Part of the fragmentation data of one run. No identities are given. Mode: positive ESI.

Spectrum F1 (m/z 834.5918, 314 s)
217.1577:15
219.1727:97
236.2370:10
346.1724:16
352.3564:9
391.2828:26
413.2618:40
436.3416:32
449.3354:34
492.4737:34
564.3409:42
576.2701:9
632.3349:39
688.3903:32
731.4958:9
744.4535:13
757.5211:9
774.5169:10
782.5000:22
816.5863:20
817.5436:100
834.5877:50

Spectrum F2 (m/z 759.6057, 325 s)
184.0721:35
519.3656:4
621.3430:47
653.4364:100
670.4612:41
701.5543:70

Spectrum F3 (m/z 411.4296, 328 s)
59.0633:5
135.1141:6
149.1318:4
331.3324:10
349.3445:20
366.3716:100
411.4306:7

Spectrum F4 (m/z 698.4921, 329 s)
119.0853:89
135.0788:8
307.1063:7
349.3415:15
363.1722:11
366.3706:100
411.4223:17
419.2354:10
429.3714:58
447.3422:26
475.2902:14
492.4052:62
492.4404:40
492.6019:10
514.4479:10
515.3693:10
515.4654:22
517.3489:12
519.3672:14
534.4484:38
639.4556:33
653.4435:72

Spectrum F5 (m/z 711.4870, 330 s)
59.0623:5
366.3724:11
429.3722:6
492.4051:5
492.4366:6
515.4590:8
528.4741:7
639.4533:9
652.4662:11
653.4377:14
698.5014:100

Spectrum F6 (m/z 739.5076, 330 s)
184.0732:4
366.3696:11
429.3669:9
492.4056:5
492.4388:8
515.4598:9
528.4716:20
534.4550:5
639.4510:8
652.4673:25
653.4420:16
680.4457:11
698.5067:100
711.4919:71
711.5333:93
739.5129:57

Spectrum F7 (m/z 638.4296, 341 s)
88.1126:43
223.0575:5
279.1075:8
453.1249:7
509.1751:17
509.1964:13
565.2455:27
621.1984:4
621.3073:100
621.3406:7
638.4342:85

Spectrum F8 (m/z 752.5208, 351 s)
184.0726:14
569.4520:11
693.4443:13
730.5352:100
752.5175:97

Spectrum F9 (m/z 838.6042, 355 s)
184.0726:36
756.5507:100
780.5492:33
838.6042:7

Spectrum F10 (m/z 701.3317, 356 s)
124.9966:7
184.0734:100
369.3509:10
594.4788:92
594.4971:20

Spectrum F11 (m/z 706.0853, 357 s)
184.0728:100
185.0752:7
703.5705:15

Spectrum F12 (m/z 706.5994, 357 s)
184.0724:100
185.0755:34
186.0766:23
703.5677:18

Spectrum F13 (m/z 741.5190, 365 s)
184.0728:42
729.5862:100
741.5244:19

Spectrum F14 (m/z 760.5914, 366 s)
184.0726:51
756.5501:100

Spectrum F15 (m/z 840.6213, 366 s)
184.0721:20
756.5479:41
760.5734:20
782.5651:100
840.6157:25

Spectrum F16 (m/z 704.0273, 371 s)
184.0730:100

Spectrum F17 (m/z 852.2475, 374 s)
355.0684:6
357.0662:4
371.0982:6
373.0963:6
547.3975:4
681.4680:100
698.4965:44
794.5648:7
817.2073:5
852.2446:37

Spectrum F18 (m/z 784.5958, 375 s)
184.0728:100
185.0757:20
186.0769:8
744.5505:95

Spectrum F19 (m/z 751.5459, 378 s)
184.0728:36
185.0756:6
579.5329:21
732.5511:8
733.5542:100

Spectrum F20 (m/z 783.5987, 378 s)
124.9992:5
184.0724:100
184.9600:5
185.0751:33
579.5303:21
781.0594:18

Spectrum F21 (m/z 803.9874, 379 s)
184.0724:32
621.4816:10
745.4753:9
782.5643:20
783.5677:55
784.5726:8
794.5649:100

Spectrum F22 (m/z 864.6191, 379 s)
184.0721:28
621.4808:18
745.4750:17
782.5638:28
783.5688:46
784.5703:9
794.5630:51
803.5947:10
804.5477:100
806.5649:79
807.5676:26
808.5776:16
864.6177:12

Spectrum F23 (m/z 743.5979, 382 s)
124.9994:4
184.0719:72
185.0754:12
186.0770:5
359.2573:32
364.2643:12
581.4866:9
600.4844:3
722.5080:50
722.5638:22
722.5934:5
729.0444:3
743.6004:100

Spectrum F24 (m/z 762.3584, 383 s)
184.0723:100
185.0755:36
186.0767:37
187.0789:7
359.2553:6
722.5104:22
743.5951:47

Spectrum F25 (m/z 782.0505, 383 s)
184.0725:100
762.5771:5
780.0609:11

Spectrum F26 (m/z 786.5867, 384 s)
184.0725:43
185.0751:5
186.0765:4
782.5648:49
786.5825:100

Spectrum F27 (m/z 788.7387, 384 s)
184.0720:11
782.5638:12
786.5813:100

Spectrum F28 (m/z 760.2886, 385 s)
124.9995:5
184.0725:100
185.0754:41
186.0770:16
758.1379:7

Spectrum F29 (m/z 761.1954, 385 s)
184.0728:100
185.0757:29
186.0770:15

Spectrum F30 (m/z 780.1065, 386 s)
184.0725:36
185.0754:9
186.0771:5
597.4805:11
721.4745:14
758.5669:15
759.5689:17
760.5712:50
761.5751:100

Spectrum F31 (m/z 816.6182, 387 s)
184.0723:33
758.5648:59
785.5814:100
816.6125:15

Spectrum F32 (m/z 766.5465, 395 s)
184.0720:78
339.2880:11
625.5155:100
692.5520:20
758.5648:29

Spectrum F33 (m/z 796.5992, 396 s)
184.0723:100
786.5858:21
790.5692:94

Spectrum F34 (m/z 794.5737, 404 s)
184.0723:45
185.0757:5
784.5801:5
785.5829:6
786.5855:4
792.5859:100

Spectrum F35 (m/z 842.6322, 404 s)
184.0720:17
784.5811:100
794.5921:50
842.6290:23

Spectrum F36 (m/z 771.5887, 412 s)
184.0723:52
185.0756:4
760.5805:33
761.5829:5
768.5854:100
771.5990:83

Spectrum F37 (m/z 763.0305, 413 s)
184.0729:100
185.0758:22
186.0769:10
757.6188:33

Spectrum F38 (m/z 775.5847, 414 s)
184.0724:35
185.0748:12
186.0777:5
762.5871:100
763.5907:34

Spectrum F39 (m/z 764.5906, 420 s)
184.0717:11
185.0749:5
186.0763:5
187.0790:1
337.2712:3
363.2862:2
390.2730:2
579.5294:8
585.5187:6
623.5305:1
726.5367:21
764.5918:100

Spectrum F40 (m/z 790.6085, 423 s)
184.0728:100
786.5970:51
790.6091:47

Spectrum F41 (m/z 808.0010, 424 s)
184.0724:55
185.0758:7
186.0764:6
749.5061:5
786.5975:59
787.6001:15
788.6016:5
790.6099:100

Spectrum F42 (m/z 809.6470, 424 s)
184.0726:34
625.5126:2
626.5159:2
749.5053:2
750.5056:2
786.5966:11
787.6004:4
790.6087:14
809.6431:100

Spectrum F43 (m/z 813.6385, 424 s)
184.0727:100
185.0752:9
186.0768:5
810.5966:84

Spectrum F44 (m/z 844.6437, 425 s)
184.0724:21
649.5145:15
773.5047:14
786.5975:96
810.5991:6
813.6082:37
820.6171:32
832.5794:100
844.6390:29

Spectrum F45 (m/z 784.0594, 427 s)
184.0721:100

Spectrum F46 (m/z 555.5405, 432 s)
252.2666:7
264.2668:77
265.2700:28
266.2736:20
267.2764:7
282.2771:10
516.5093:9
519.5194:7
534.5210:100
535.5241:6
537.5298:75
555.5400:12

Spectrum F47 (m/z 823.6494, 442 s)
184.0723:34
185.0748:7
814.6187:100

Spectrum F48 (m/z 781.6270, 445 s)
361.2715:28
392.2901:18
598.5468:9
611.5341:14
722.5399:15
752.5533:100

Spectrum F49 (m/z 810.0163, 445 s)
184.0722:100
598.5499:10
722.5413:18
752.5541:33
781.5453:4
781.6137:82

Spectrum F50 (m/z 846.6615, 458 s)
184.0724:13
788.6133:100

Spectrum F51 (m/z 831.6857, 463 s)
184.0726:40
773.6464:8
799.6638:100
831.6889:54

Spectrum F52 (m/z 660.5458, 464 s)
337.2720:46
339.2882:58
601.5157:100
619.5269:20
636.5513:52
660.5480:7

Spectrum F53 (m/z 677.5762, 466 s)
59.0621:12
149.0228:5
436.3399:5
440.2107:7
495.2593:10
496.2676:26
551.3181:5
552.3275:24
607.3838:4
608.3850:36
664.4526:100
664.5797:21
677.5771:8

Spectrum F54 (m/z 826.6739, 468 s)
184.0723:19
639.5843:5
763.5789:9
808.6599:11
814.6270:24
822.6393:100
826.6741:53

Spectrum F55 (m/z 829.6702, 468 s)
184.0722:30
628.5992:7
646.6082:8
763.5720:6
808.6630:19
814.6257:15
822.6372:70
826.5666:12
826.6719:100
829.6764:56

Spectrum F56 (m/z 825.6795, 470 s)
184.0724:25
746.6016:29
825.6703:100

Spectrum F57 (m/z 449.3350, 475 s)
59.0622:39
149.0228:100
167.0334:25
191.0705:10
209.0789:18
216.9758:6
279.1581:19
301.1429:6
383.3237:16
383.3430:7
391.2826:48
413.2641:64

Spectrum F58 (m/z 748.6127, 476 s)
125.0066:7
184.0712:31
324.3393:2
607.5352:5
607.5605:25
607.5831:3
748.6108:100

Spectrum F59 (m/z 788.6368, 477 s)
184.0724:100
185.0749:9

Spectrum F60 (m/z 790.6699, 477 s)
184.0723:69
185.0751:10
788.6620:100
790.6634:43

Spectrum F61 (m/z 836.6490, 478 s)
184.0716:1
652.5938:10
653.5957:8
776.5854:17
777.5886:14
810.5970:1
810.6461:1
836.6604:100

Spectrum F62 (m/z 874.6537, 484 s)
184.0722:17
787.6636:3
799.6624:34
816.6844:4
874.6627:100

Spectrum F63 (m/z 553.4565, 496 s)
149.0612:7
301.1361:13
413.2636:100
419.3461:8
475.4066:4
478.3859:18
553.4520:79

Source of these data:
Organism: Homo sapiens
Run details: material: plasma
Project: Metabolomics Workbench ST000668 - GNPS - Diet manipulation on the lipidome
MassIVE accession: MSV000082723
